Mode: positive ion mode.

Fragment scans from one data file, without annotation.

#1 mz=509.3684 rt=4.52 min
strong (>30%): 280.2270
medium (5-30%): 144.1019 266.2114 281.2303
weak (<5%): 455.3518

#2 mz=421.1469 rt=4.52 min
strong (>30%): 421.1469

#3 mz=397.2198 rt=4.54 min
strong (>30%): 397.2207
weak (<5%): 87.0442 96.8594 128.8876 161.1328 267.0177

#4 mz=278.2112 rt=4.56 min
strong (>30%): 278.2112

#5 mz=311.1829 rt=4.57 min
strong (>30%): 311.1829

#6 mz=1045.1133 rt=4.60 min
strong (>30%): 1044.4465 1044.7800 1045.1133 1045.4475

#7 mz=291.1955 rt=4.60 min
strong (>30%): 291.1955

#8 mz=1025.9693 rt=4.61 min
strong (>30%): 1025.4680 1025.9692

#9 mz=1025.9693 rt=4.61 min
strong (>30%): 163.0394 325.0923
medium (5-30%): 164.0426 191.1801 203.1802 309.1203 326.0959 439.3584 487.1449
weak (<5%): 145.0291 307.0824 440.3625 471.1603 944.5626

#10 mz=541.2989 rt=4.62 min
strong (>30%): 266.2118 280.2274
medium (5-30%): 130.0866 144.1021 167.1069 182.9854 184.9858 267.2152 273.1852 281.2309 282.2067 291.1957 455.3526 541.2991

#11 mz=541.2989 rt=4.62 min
strong (>30%): 379.2469 541.3013
medium (5-30%): 96.8621
weak (<5%): 87.1205 106.0416 309.1273 381.1579 415.2758

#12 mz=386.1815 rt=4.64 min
strong (>30%): 386.1815

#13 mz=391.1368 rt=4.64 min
strong (>30%): 391.1368

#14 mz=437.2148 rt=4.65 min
strong (>30%): 437.2148

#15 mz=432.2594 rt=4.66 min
strong (>30%): 266.2115 280.2272
medium (5-30%): 127.0392 130.0864 140.0682 144.1020 171.1492 182.9852 184.9856 267.2149 281.2306 282.2065 293.1230 432.2594

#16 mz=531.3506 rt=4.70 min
strong (>30%): 531.3506

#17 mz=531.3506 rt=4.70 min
strong (>30%): 531.3523
medium (5-30%): 59.0389
weak (<5%): 59.0363 96.8621 203.0539

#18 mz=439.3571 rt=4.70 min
strong (>30%): 439.3571

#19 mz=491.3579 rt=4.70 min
strong (>30%): 491.3579

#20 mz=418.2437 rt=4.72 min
strong (>30%): 418.2437

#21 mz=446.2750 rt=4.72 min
strong (>30%): 446.2750

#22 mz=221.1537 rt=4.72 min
strong (>30%): 221.1537

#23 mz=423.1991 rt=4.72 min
strong (>30%): 423.1991

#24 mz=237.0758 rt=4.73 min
strong (>30%): 237.0758

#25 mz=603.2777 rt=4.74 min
strong (>30%): 603.2777

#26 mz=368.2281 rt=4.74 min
strong (>30%): 368.2281

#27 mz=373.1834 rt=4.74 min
strong (>30%): 146.0814 237.0761 368.2284
medium (5-30%): 140.0684 141.9589 182.9855 184.9858 238.0794 242.1177 337.1989 346.2592 351.2170 369.2318 373.1837

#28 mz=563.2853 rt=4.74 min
strong (>30%): 563.2853

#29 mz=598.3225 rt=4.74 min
strong (>30%): 598.3225

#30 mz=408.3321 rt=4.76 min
strong (>30%): 408.3322

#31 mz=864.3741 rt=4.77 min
strong (>30%): 864.3740 864.8736

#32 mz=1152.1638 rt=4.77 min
strong (>30%): 1151.4974 1151.8314 1152.1638 1152.4963

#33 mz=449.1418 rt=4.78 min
strong (>30%): 449.1432
weak (<5%): 65.8847 96.8610 101.0544 246.0108 285.0578 303.0535 308.3209 354.0466

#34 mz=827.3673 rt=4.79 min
strong (>30%): 827.3674

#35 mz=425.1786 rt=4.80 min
strong (>30%): 425.1786

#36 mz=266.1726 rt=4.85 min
strong (>30%): 266.1726

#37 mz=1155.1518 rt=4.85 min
strong (>30%): 1155.1605
medium (5-30%): 1145.4955 1145.8275 1148.8246 1149.1559 1149.4889
weak (<5%): 245.1281 374.1717 1105.8057 1106.1372 1106.4667 1143.1462 1146.1362 1149.8204

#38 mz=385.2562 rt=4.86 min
strong (>30%): 385.2562

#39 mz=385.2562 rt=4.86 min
strong (>30%): 385.2568
weak (<5%): 96.8635

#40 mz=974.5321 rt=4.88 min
strong (>30%): 974.5322

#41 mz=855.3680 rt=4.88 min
strong (>30%): 245.1299 249.1241 277.1194 374.1718 375.1758 848.1396 848.3743 855.3755
medium (5-30%): 239.7465 243.2708 345.6855 444.7754 525.0266

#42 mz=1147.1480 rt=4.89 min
strong (>30%): 1146.4805 1146.8145 1147.1481 1147.4817

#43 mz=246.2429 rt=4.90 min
strong (>30%): 246.2429

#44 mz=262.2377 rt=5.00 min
strong (>30%): 262.2377

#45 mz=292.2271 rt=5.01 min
strong (>30%): 292.2271

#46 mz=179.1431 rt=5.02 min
strong (>30%): 179.1431

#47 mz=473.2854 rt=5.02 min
strong (>30%): 259.1288
medium (5-30%): 96.8615

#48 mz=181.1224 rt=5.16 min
strong (>30%): 181.1224

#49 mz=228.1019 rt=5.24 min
strong (>30%): 228.1019

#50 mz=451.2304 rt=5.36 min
strong (>30%): 451.2304

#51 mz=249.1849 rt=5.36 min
strong (>30%): 249.1849

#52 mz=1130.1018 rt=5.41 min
strong (>30%): 1129.4343 1129.7682 1130.1018 1130.4352

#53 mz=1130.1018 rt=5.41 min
strong (>30%): 1130.1121
medium (5-30%): 1072.7466 1073.0813 1073.4175 1092.0857 1092.4082 1092.7460 1120.4467 1120.7826 1121.1143 1123.7650 1124.1071 1124.4436
weak (<5%): 1124.7693

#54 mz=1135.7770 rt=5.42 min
strong (>30%): 1135.1099 1135.4436 1135.7770 1136.1106

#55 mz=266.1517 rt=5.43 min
strong (>30%): 228.1962 250.1781
medium (5-30%): 140.0684 158.1542 184.9858 229.1996 251.1814 266.1520
weak (<5%): 139.9881 182.9855 193.1591

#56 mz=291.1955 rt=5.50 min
strong (>30%): 291.1955

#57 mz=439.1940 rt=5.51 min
strong (>30%): 439.1940

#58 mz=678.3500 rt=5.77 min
strong (>30%): 678.3500

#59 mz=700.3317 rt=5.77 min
strong (>30%): 700.3317

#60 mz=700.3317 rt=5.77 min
strong (>30%): 700.3339
medium (5-30%): 96.8623 119.1149 136.1175 180.9984

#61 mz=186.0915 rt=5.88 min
strong (>30%): 186.0915

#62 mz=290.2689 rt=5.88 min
strong (>30%): 290.2690

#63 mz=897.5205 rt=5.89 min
strong (>30%): 897.5205

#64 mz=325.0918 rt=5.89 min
strong (>30%): 325.0919

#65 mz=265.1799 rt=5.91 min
strong (>30%): 265.1799

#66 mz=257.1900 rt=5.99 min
strong (>30%): 257.1900

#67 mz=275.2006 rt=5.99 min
strong (>30%): 275.2007

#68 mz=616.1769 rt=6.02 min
strong (>30%): 616.1769

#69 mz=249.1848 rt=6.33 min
strong (>30%): 249.1848

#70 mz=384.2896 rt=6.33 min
strong (>30%): 384.2896

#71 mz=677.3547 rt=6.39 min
strong (>30%): 677.3547

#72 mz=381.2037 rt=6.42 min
strong (>30%): 323.1625 381.2049
medium (5-30%): 96.8604
weak (<5%): 53.0494 67.0952 157.8642 167.7999 306.9696

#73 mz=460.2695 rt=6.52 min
strong (>30%): 460.2695

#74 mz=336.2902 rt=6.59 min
strong (>30%): 336.2902

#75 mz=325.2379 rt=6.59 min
strong (>30%): 325.2379

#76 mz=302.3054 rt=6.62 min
strong (>30%): 302.3054

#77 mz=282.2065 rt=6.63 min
strong (>30%): 282.2065

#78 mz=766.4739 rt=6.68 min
strong (>30%): 766.4739

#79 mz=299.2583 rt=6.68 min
strong (>30%): 299.2583

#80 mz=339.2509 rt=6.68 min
strong (>30%): 339.2509

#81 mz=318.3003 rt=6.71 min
strong (>30%): 318.3003

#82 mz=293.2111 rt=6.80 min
strong (>30%): 293.2112

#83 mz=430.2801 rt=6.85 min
strong (>30%): 430.2802

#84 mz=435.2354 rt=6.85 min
strong (>30%): 435.2367
medium (5-30%): 96.8624
weak (<5%): 67.9030 118.9083 143.1788 185.0424 273.1841 338.8037 419.2780

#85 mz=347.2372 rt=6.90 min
strong (>30%): 347.2372

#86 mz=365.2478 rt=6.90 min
strong (>30%): 365.2478

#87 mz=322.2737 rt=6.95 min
strong (>30%): 322.2737

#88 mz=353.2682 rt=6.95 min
strong (>30%): 353.2682

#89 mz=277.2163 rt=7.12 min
strong (>30%): 277.2163

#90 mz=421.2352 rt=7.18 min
strong (>30%): 363.1945 421.2361
medium (5-30%): 96.8612

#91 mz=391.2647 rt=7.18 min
strong (>30%): 391.2647
